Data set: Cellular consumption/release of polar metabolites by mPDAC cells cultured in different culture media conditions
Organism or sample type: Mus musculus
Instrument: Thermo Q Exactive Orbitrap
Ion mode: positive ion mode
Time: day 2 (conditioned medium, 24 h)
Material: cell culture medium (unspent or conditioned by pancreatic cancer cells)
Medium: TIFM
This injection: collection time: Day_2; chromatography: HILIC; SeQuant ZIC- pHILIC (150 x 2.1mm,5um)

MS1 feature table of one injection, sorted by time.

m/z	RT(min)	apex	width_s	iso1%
294.449	3.55	1.9e5	6	-
165.626	3.55	1.9e5	6	-
176.483	3.55	1.9e5	8	-
197.556	3.55	1.8e5	10	-
753.777	3.55	1.8e5	6	-
360.180	3.55	1.8e5	6	-
90.092	3.55	1.8e5	10	-
301.950	3.55	1.8e5	7	-
125.920	3.55	1.8e5	10	-
261.068	3.55	1.7e5	5	-
108.151	3.55	1.7e5	7	-
287.220	3.55	1.6e5	7	-
102.889	3.55	1.6e5	8	-
89.217	3.55	1.5e5	7	-
111.505	3.55	1.5e5	10	-
210.088	3.55	1.5e5	24	-
109.254	3.55	1.4e5	6	-
119.329	3.55	1.4e5	10	-
86.420	3.55	1.4e5	10	-
158.611	3.55	1.4e5	7	-
119.072	3.55	1.3e5	6	-
246.244	3.55	1.3e5	12	-
250.988	3.55	1.3e5	24	-
79.115	3.55	1.3e5	7	-
104.427	3.55	1.3e5	8	-
154.123	3.57	4.2e5	14	-
79.029	3.57	4.2e5	65	-
129.069	3.57	3.9e5	10	-
120.102	3.57	3.8e5	66	-
553.819	3.57	3.1e5	7	-
176.113	3.57	1.9e5	11	-
206.103	3.57	1.4e5	8	-
136.106	3.57	1.3e5	11	-
159.114	3.57	1.2e5	14	-
162.562	3.57	1.1e5	8	-
166.109	3.59	2.4e5	16	-
246.157	3.59	2.4e5	10	-
190.050	3.61	9.5e5	10	-
164.092	3.61	2.1e5	11	-
195.067	3.61	1.6e5	7	-
166.087	3.61	1.4e5	8	-
654.333	3.61	1.4e5	35	-
116.071	3.61	8.5e4	44	-
237.911	3.63	1.6e5	8	-
171.142	3.63	1.4e5	8	-
678.478	3.63	7.8e4	21	-
235.914	3.65	5.7e5	11	-
233.915	3.65	5.4e5	11	-
103.956	3.65	3.0e5	17	-
335.001	3.65	6.9e4	7	-
502.375	3.65	6.7e4	10	-
155.082	3.65	5.8e4	8	-
160.097	3.67	2.3e5	17	-
134.082	3.67	2.0e5	14	-
105.954	3.67	1.3e5	14	-
192.124	3.67	1.2e5	13	-
634.453	3.67	9.5e4	12	-
352.322	3.67	7.4e4	19	-
796.679	3.67	7.0e4	18	-
360.363	3.67	6.7e4	11	-
136.062	3.69	9.0e4	22	-
228.269	3.69	8.0e4	17	-
174.106	3.69	7.9e4	8	-
174.149	3.69	6.1e4	38	-
655.336	3.69	5.8e4	11	-
825.714	3.69	5.6e4	19	-
261.233	3.69	5.1e4	6	-
213.114	3.69	5.0e4	84	-
278.249	3.69	4.9e4	58	-
214.144	3.69	4.1e4	15	-
281.150	3.71	9.2e5	13	16
148.097	3.71	2.3e5	14	-
247.108	3.71	2.2e5	12	-
232.155	3.71	9.5e4	11	-
147.077	3.71	7.0e4	25	-
183.150	3.71	5.2e4	5	-
190.119	3.71	4.9e4	17	-
229.119	3.71	4.6e4	22	-
299.081	3.73	1.0e5	8	-
203.140	3.73	6.0e4	19	-
259.130	3.75	3.8e5	12	-
188.129	3.77	6.2e5	11	12
170.118	3.77	3.4e5	13	20
205.065	3.77	2.1e5	12	16
142.123	3.77	1.3e5	15	-
251.140	3.77	1.1e5	15	-
138.055	3.77	6.8e4	6	-
275.111	3.77	5.2e4	13	-
140.082	3.77	4.1e4	17	-
253.129	3.79	2.7e5	12	13
146.102	3.79	1.6e5	11	-
151.053	3.79	8.8e4	11	-
210.111	3.79	8.2e4	13	-
358.150	3.79	5.3e4	7	-
441.389	3.79	4.2e4	12	-
401.248	3.79	4.2e4	39	-
167.101	3.79	4.1e4	23	-
270.155	3.81	5.4e5	12	15
148.043	3.81	4.2e5	11	-
184.097	3.81	9.3e4	23	-
292.015	3.81	4.3e4	40	-
200.092	3.83	1.1e5	13	-
390.322	3.83	6.0e4	73	-
252.110	3.85	1.5e5	15	-
168.066	3.85	5.3e4	21	-
147.095	3.85	4.4e4	10	-
201.113	3.85	4.3e4	82	-
282.192	3.87	3.1e5	23	17
140.048	3.87	5.9e4	11	-
212.085	3.89	4.5e4	12	-
224.134	3.89	4.3e4	19	-
207.107	3.91	1.6e5	15	-
187.112	3.91	9.1e4	11	-
190.072	3.91	6.6e4	12	-
180.124	3.93	1.2e5	21	-
133.107	3.95	8.6e4	12	-
162.077	3.95	6.2e4	19	-
380.088	3.95	5.2e4	15	-
226.076	3.95	4.5e4	10	-
254.103	3.95	4.2e4	13	-
244.168	3.97	1.1e5	15	-
254.161	3.97	8.9e4	18	-
300.121	3.97	8.6e4	12	-
159.087	3.97	7.5e4	12	-
210.080	3.99	5.1e5	13	8
194.103	3.99	1.1e5	18	-
258.098	3.99	6.1e4	15	-
209.129	3.99	5.2e4	23	-
313.144	3.99	4.7e4	15	-
168.150	4.01	8.1e4	75	-
263.053	4.03	2.0e5	12	-
233.093	4.03	5.1e4	13	-
245.069	4.05	1.2e5	12	-
247.075	4.05	1.1e5	13	-
223.061	4.05	8.5e4	13	-
147.086	4.05	6.7e4	13	-
150.107	4.05	5.5e4	12	-
224.092	4.05	4.4e4	22	-
290.117	4.07	2.3e5	16	-
215.049	4.07	7.4e4	13	-
325.228	4.07	4.7e4	40	-
186.077	4.07	4.7e4	19	-
74.060	4.07	4.6e4	50	-
132.102	4.09	3.1e5	15	-
152.071	4.09	2.8e5	15	-
115.087	4.09	4.8e4	16	-
221.142	4.11	7.2e4	22	-
134.060	4.11	4.7e4	12	-
236.059	4.11	4.0e4	11	-
195.077	4.13	4.6e4	17	-
118.123	4.13	4.5e4	13	-
121.040	4.15	4.7e5	13	9
174.113	4.15	1.4e5	15	-
247.218	4.15	5.0e4	46	-
258.147	4.15	4.1e4	16	-
119.072	4.18	1.2e5	23	-
187.108	4.18	4.9e4	58	-
240.136	4.18	4.1e4	17	-
137.046	4.20	9.7e4	23	-
163.089	4.20	8.1e4	24	-
128.082	4.20	7.7e4	15	-
192.135	4.20	7.5e4	13	-
232.155	4.22	9.1e5	16	12
168.066	4.22	9.0e4	17	-
205.091	4.22	7.3e4	16	-
176.085	4.22	4.2e4	5	-
165.105	4.24	1.8e5	13	-
136.043	4.24	9.9e4	51	-
280.119	4.24	5.7e4	17	-
298.129	4.26	2.9e5	17	18
240.192	4.28	6.8e4	29	-
164.092	4.30	2.7e5	15	-
162.055	4.30	1.4e5	12	-
217.098	4.30	4.8e4	13	-
180.066	4.32	2.0e5	12	-
156.999	4.32	1.2e5	15	-
124.040	4.32	1.1e5	12	-
212.105	4.32	7.4e4	12	-
261.122	4.34	6.8e5	44	12
113.035	4.34	2.6e5	12	-
245.125	4.34	1.1e5	11	-
275.104	4.34	1.0e5	13	-
342.203	4.34	9.9e4	75	-
198.113	4.34	9.1e4	53	-
195.088	4.34	8.7e4	11	-
212.085	4.34	8.0e4	22	-
214.100	4.34	7.3e4	24	-
216.160	4.34	7.2e4	34	-
195.116	4.34	6.4e4	13	-
178.054	4.34	5.9e4	21	-
250.052	4.34	5.8e4	12	-
120.066	4.34	5.3e4	21	-
312.131	4.34	5.2e4	11	-
222.113	4.34	5.2e4	79	-
191.104	4.34	5.0e4	16	-
260.129	4.34	5.0e4	19	-
186.222	4.34	4.8e4	63	-
316.189	4.34	4.1e4	38	-
381.298	4.36	1.0e5	13	-
216.067	4.36	9.6e4	11	-
